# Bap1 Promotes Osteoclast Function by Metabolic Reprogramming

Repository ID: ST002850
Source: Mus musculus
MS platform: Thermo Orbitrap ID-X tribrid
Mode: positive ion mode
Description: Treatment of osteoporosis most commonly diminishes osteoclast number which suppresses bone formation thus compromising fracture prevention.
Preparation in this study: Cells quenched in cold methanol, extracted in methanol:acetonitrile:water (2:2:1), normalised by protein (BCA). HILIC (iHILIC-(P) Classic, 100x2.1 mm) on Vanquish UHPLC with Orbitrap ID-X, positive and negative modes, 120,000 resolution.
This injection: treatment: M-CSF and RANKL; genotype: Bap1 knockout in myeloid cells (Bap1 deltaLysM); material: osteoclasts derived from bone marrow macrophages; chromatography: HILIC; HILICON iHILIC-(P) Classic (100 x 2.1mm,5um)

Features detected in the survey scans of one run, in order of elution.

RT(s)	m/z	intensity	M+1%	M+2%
527	254.948	1.2e4	-	-
527	258.663	1.1e4	-	-
527	97.065	1.1e4	-	-
527	133.063	1.0e4	-	-
527	550.869	9.4e3	-	-
527	172.144	8.9e3	-	-
527	383.218	8.7e3	-	-
527	750.790	7.9e3	-	-
527	155.118	7.7e3	-	-
527	212.188	7.5e3	-	-
527	138.103	7.2e3	-	-
527	241.965	6.3e3	-	-
527	133.076	5.5e3	-	-
527	284.122	5.5e3	-	-
527	277.199	4.0e3	-	-
527	164.082	3.2e3	-	-
528	115.087	1.4e5	-	-
528	122.071	3.9e4	13	-
528	144.048	2.0e4	-	-
528	279.198	1.0e4	-	-
528	121.076	4.7e3	-	-
528	179.107	4.5e3	-	-
530	206.152	6.0e4	29	-
530	828.590	8.2e3	-	-
530	202.968	7.4e3	-	-
530	262.238	4.9e3	-	-
530	101.060	4.6e3	-	-
530	137.065	4.3e3	-	-
530	255.159	4.2e3	-	-
530	119.086	4.0e3	-	-
532	137.096	7.4e3	-	-
532	153.066	5.7e3	-	-
532	115.050	4.6e3	-	-
532	228.159	4.0e3	-	-
532	378.114	3.8e3	-	-
532	171.121	3.6e3	-	-
532	295.190	3.2e3	-	-
534	114.066	7.7e4	-	-
534	124.087	7.5e4	-	-
534	280.994	2.2e4	-	-
534	116.107	2.0e4	-	-
534	134.118	2.0e4	-	-
534	236.938	1.9e4	-	-
534	199.987	6.4e3	-	-
534	362.327	6.2e3	-	-
534	275.988	6.0e3	-	-
534	115.075	5.7e3	-	-
534	106.065	4.3e3	-	-
534	164.007	4.2e3	-	-
534	137.107	3.9e3	-	-
534	180.102	3.9e3	-	-
534	168.102	3.9e3	-	-
534	282.991	3.8e3	-	-
534	179.093	3.4e3	-	-
536	88.112	8.5e4	-	-
536	257.978	3.5e4	16	17
536	318.300	1.7e4	-	-
536	529.090	1.1e4	-	-
536	188.128	6.4e3	-	-
536	164.107	5.8e3	-	-
536	134.081	4.7e3	-	-
536	239.164	4.5e3	-	-
536	112.039	4.4e3	-	-
536	146.118	4.2e3	-	-
536	89.060	4.2e3	-	-
536	214.927	3.8e3	-	-
536	163.087	3.8e3	-	-
536	169.134	3.7e3	-	-
536	215.147	3.3e3	-	-
536	142.086	3.2e3	-	-
536	168.113	2.6e3	-	-
536	134.096	2.6e3	-	-
538	598.068	1.4e5	15	-
538	405.009	6.1e4	-	-
538	581.042	2.6e4	-	-
538	603.024	1.8e4	-	-
538	757.005	1.5e4	-	-
538	103.131	7.3e3	-	-
538	168.077	5.7e3	-	-
538	297.242	5.6e3	-	-
538	173.128	5.3e3	-	-
538	344.228	4.2e3	-	-
538	280.945	4.2e3	-	-
538	204.138	4.1e3	-	-
538	225.135	3.5e3	-	-
538	158.081	3.5e3	-	-
538	681.484	3.4e3	-	-
540	171.113	7.3e4	-	-
540	76.076	4.1e4	-	-
540	175.144	2.4e4	-	-
540	415.212	1.2e4	-	-
540	133.063	1.0e4	-	-
540	124.041	6.3e3	-	-
540	143.118	5.9e3	-	-
540	183.113	5.3e3	-	-
540	173.082	5.1e3	-	-
540	161.107	4.2e3	-	-
540	721.507	4.2e3	-	-
540	161.096	4.1e3	-	-
540	109.065	3.6e3	-	-
540	820.624	2.7e3	-	-
542	130.109	6.1e4	-	-
542	499.080	1.3e4	-	-
542	828.088	1.0e4	-	-
542	237.911	7.2e3	-	-
542	178.975	6.6e3	-	-
542	169.086	5.2e3	-	-
542	94.065	4.8e3	-	-
542	193.108	4.4e3	-	-
542	186.124	3.5e3	-	-
542	220.133	3.4e3	-	-
544	102.128	8.6e4	-	-
544	321.913	1.4e4	-	-
544	614.772	9.3e3	-	-
544	674.723	7.9e3	-	-
544	160.087	3.7e3	-	-
544	410.041	3.6e3	-	-
546	146.980	1.6e5	-	-
546	141.114	1.6e4	-	-
546	117.102	1.4e4	-	-
546	108.068	7.3e3	-	-
546	100.112	7.1e3	-	-
548	301.152	7.7e3	-	-
548	413.988	6.8e3	-	-
548	84.056	4.1e3	-	-
549	368.228	5.5e3	-	-
549	444.270	4.9e3	-	-
549	710.508	4.7e3	-	-
551	300.278	9.3e3	-	-
551	124.041	4.1e3	-	-
553	203.150	1.5e5	9	-
553	164.128	1.5e4	-	-
553	341.003	9.8e3	-	-
553	146.165	3.6e3	-	-
553	125.096	3.6e3	-	-
555	104.107	5.5e4	-	-
555	188.070	6.9e3	-	-
555	154.086	3.7e3	-	-
557	151.626	7.0e4	-	-
557	155.082	6.0e3	-	-
557	162.112	5.9e3	-	-
557	165.102	5.5e3	-	-
557	126.103	4.9e3	-	-
557	165.008	4.3e3	-	-
557	147.092	4.2e3	-	-
559	88.112	6.1e4	-	-
559	254.161	6.0e4	12	-
559	102.091	9.2e3	-	-
559	219.994	4.3e3	-	-
561	73.076	1.6e4	-	-
561	149.071	6.3e3	-	-
561	460.880	5.5e3	-	-
561	141.091	5.1e3	-	-
561	105.954	4.9e3	-	-
561	187.108	4.5e3	-	-
561	119.086	4.2e3	-	-
561	137.065	4.0e3	-	-
563	374.917	6.2e4	-	-
563	189.135	1.3e4	-	-
563	106.053	1.1e4	-	-
563	411.918	8.7e3	-	-
563	328.696	7.3e3	-	-
563	111.080	7.2e3	-	-
563	748.827	6.8e3	-	-
563	266.160	6.1e3	-	-
563	186.112	5.9e3	-	-
563	200.128	4.3e3	-	-
563	172.097	3.8e3	-	-
565	416.873	2.2e4	-	-
565	396.887	1.1e4	-	-
565	176.975	7.8e3	-	-
565	382.903	7.0e3	-	-
565	169.097	6.3e3	-	-
565	153.077	5.5e3	-	-
565	442.870	5.5e3	-	-
565	209.154	5.4e3	-	-
565	302.927	5.2e3	-	-
565	124.040	4.7e3	-	-
565	172.133	3.9e3	-	-
565	277.199	3.8e3	-	-
565	291.272	3.7e3	-	-
565	403.232	3.6e3	-	-
565	182.118	3.5e3	-	-
565	213.123	2.7e3	-	-
567	173.478	1.6e4	-	-
567	214.647	1.5e4	-	-
567	828.423	5.7e3	-	-
567	393.907	4.9e3	-	-
567	138.055	4.2e3	-	-
567	240.968	3.2e3	-	-
569	124.087	7.1e4	-	-
569	369.250	2.8e4	26	-
569	185.129	1.0e4	-	-
569	164.082	4.4e3	-	-
569	658.827	4.3e3	-	-
569	183.102	4.1e3	-	-
569	204.138	3.9e3	-	-
569	147.055	3.9e3	-	-
569	237.149	3.4e3	-	-
569	135.055	2.9e3	-	-
569	278.211	2.9e3	-	-
571	189.160	1.4e5	9	-
571	130.109	1.0e5	5	-
571	198.953	8.0e4	-	-
571	97.076	2.8e4	-	-
571	179.128	2.0e4	-	-
571	127.087	1.9e4	-	-
571	85.076	1.3e4	-	-
571	114.103	1.1e4	-	-
571	181.122	6.1e3	-	-
571	186.124	5.2e3	-	-
571	87.055	5.0e3	-	-
571	153.102	4.8e3	-	-
571	162.103	4.7e3	-	-
571	157.097	4.4e3	-	-
571	393.920	3.7e3	-	-
571	420.887	3.1e3	-	-
571	618.834	3.0e3	-	-
571	282.991	2.9e3	-	-
572	357.250	7.4e4	19	-
572	88.112	6.8e4	4	-
572	143.082	8.1e3	-	-
572	103.956	7.9e3	-	-
572	195.138	5.1e3	-	-
572	828.088	5.0e3	-	-
572	116.037	4.5e3	-	-
572	137.046	3.9e3	-	-
572	140.107	3.4e3	-	-
572	167.093	3.0e3	-	-
572	313.176	2.9e3	-	-
574	145.097	7.2e3	-	-
574	180.102	3.7e3	-	-
574	261.949	3.0e3	-	-
574	239.164	2.6e3	-	-
576	114.066	7.3e4	-	-
576	137.071	2.9e4	-	-
576	572.863	2.1e4	-	-
576	596.809	1.1e4	-	-
576	392.915	6.9e3	-	-
576	100.087	4.4e3	-	-
576	124.040	4.1e3	-	-
576	89.035	3.6e3	-	-
576	76.039	3.4e3	-	-
576	210.112	2.9e3	-	-
576	311.185	2.8e3	-	-
576	88.051	2.7e3	-	-
578	123.080	3.6e4	-	-
578	142.061	3.2e4	-	-
578	338.342	6.4e3	-	-
578	99.044	4.7e3	-	-
578	103.087	4.6e3	-	-
578	106.086	4.0e3	-	-
578	618.791	3.0e3	-	-
578	478.847	2.9e3	-	-
578	228.159	2.8e3	-	-
580	156.102	3.9e3	-	-
580	175.071	3.6e3	-	-
580	87.044	3.1e3	-	-
580	455.924	2.4e3	-	-
582	132.077	7.7e4	-	-
582	123.040	3.0e4	-	-
582	111.080	5.9e3	-	-
582	160.087	4.3e3	-	-
584	258.110	9.8e3	-	-
584	147.076	8.5e3	-	-
584	244.191	6.5e3	-	-
584	676.712	6.2e3	-	-
584	94.065	5.4e3	-	-
584	300.202	4.4e3	-	-
584	177.077	2.7e3	-	-
584	227.128	2.6e3	-	-
586	124.087	6.4e4	-	-
586	133.097	3.1e4	-	-
586	127.061	3.5e3	-	-
588	126.077	7.6e3	-	-
588	142.098	5.0e3	-	-
588	150.103	4.7e3	-	-
588	199.152	2.7e3	-	-
590	97.991	8.6e3	-	-
590	412.864	3.1e3	-	-
590	272.150	2.3e3	-	-
592	255.098	4.8e4	10	-
592	988.705	8.9e3	-	-
592	228.145	6.9e3	-	-
592	255.945	5.6e3	-	-
592	988.536	3.4e3	-	-
592	214.180	3.1e3	-	-
594	124.087	5.7e4	-	-
594	133.063	7.4e3	-	-
594	401.879	5.9e3	-	-
594	113.082	4.7e3	-	-
594	197.117	4.5e3	-	-
594	137.107	4.1e3	-	-
594	520.847	3.6e3	-	-
594	198.185	2.8e3	-	-
594	183.061	2.4e3	-	-
595	988.590	8.4e3	-	-
595	139.018	6.1e3	-	-
595	119.060	5.6e3	-	-
595	482.862	5.0e3	-	-
595	376.893	4.2e3	-	-
595	214.927	3.4e3	-	-
595	209.154	3.4e3	-	-
595	236.950	3.1e3	-	-
595	618.833	3.1e3	-	-
595	71.060	2.4e3	-	-
597	136.062	6.0e4	-	-
597	148.060	7.6e3	-	-
597	177.102	5.6e3	-	-
597	88.087	5.1e3	-	-
597	189.135	3.7e3	-	-
599	146.980	1.5e5	-	-
599	171.113	6.9e4	-	-
599	161.128	5.0e4	-	-
599	160.076	2.4e4	-	-
599	144.102	2.0e4	-	-
599	111.080	7.5e3	-	-
599	126.022	6.5e3	-	-
599	693.739	3.9e3	-	-
599	112.039	3.2e3	-	-
599	212.164	2.8e3	-	-
599	99.068	2.7e3	-	-
599	828.256	2.7e3	-	-
599	225.135	2.3e3	-	-
601	130.109	1.4e5	-	-
601	124.087	6.4e4	-	-
601	604.385	3.7e4	40	-
601	139.098	5.9e3	-	-
601	377.948	4.7e3	-	-
601	139.123	4.4e3	-	-
601	195.092	4.2e3	-	-
601	324.909	4.1e3	-	-
601	147.092	4.1e3	-	-
601	184.133	4.0e3	-	-
601	162.103	3.9e3	-	-
601	237.149	3.7e3	-	-
601	478.847	3.7e3	-	-
601	199.108	3.6e3	-	-
601	438.899	3.4e3	-	-
603	246.181	9.6e4	12	-
603	114.066	7.5e4	-	-
603	194.118	6.9e3	-	-
603	710.078	4.5e3	-	-
603	171.121	3.7e3	-	-
603	113.060	3.7e3	-	-
603	135.055	2.9e3	-	-
603	229.199	2.7e3	-	-
603	494.851	2.6e3	-	-
605	146.980	1.6e5	-	-
605	132.077	9.2e4	-	-
605	258.156	6.9e3	-	-
605	728.809	4.2e3	-	-
605	255.159	3.3e3	-	-
607	102.128	7.0e4	-	-
607	179.107	4.7e3	-	-
607	280.945	4.3e3	-	-
607	398.875	4.2e3	-	-
607	161.096	3.8e3	-	-
607	76.039	3.6e3	-	-
607	220.133	3.4e3	-	-
607	220.118	2.8e3	-	-
607	178.097	2.4e3	-	-
609	150.091	6.7e3	-	-
609	103.956	6.7e3	-	-
609	320.895	6.1e3	-	-
609	142.086	4.7e3	-	-
609	393.907	4.2e3	-	-
609	616.827	4.1e3	-	-
609	434.855	4.1e3	-	-
609	146.165	3.7e3	-	-
609	204.138	3.4e3	-	-
609	214.927	2.8e3	-	-
609	261.949	2.5e3	-	-
609	770.810	2.5e3	-	-
611	165.102	5.1e3	-	-
611	85.040	3.9e3	-	-
613	250.941	7.1e3	-	-
613	127.061	3.5e3	-	-
613	297.242	3.4e3	-	-
613	133.105	2.5e3	-	-
613	224.164	2.4e3	-	-
615	212.095	1.6e5	-	-
615	102.128	6.6e4	-	-
615	460.834	2.2e4	-	-
615	141.113	1.4e4	-	-
615	164.007	8.5e3	-	-
615	475.854	7.9e3	-	-
615	480.808	6.2e3	-	-
615	125.096	4.1e3	-	-
615	658.781	4.0e3	-	-
617	262.888	1.0e5	-	-
617	433.897	5.6e4	-	-
617	88.112	4.3e4	-	-
617	514.858	1.9e4	-	-
617	592.834	1.7e4	-	-
617	259.937	1.0e4	-	-
617	673.796	9.7e3	-	-
617	519.814	8.9e3	-	-
617	695.778	7.7e3	-	-
617	306.852	7.3e3	-	-
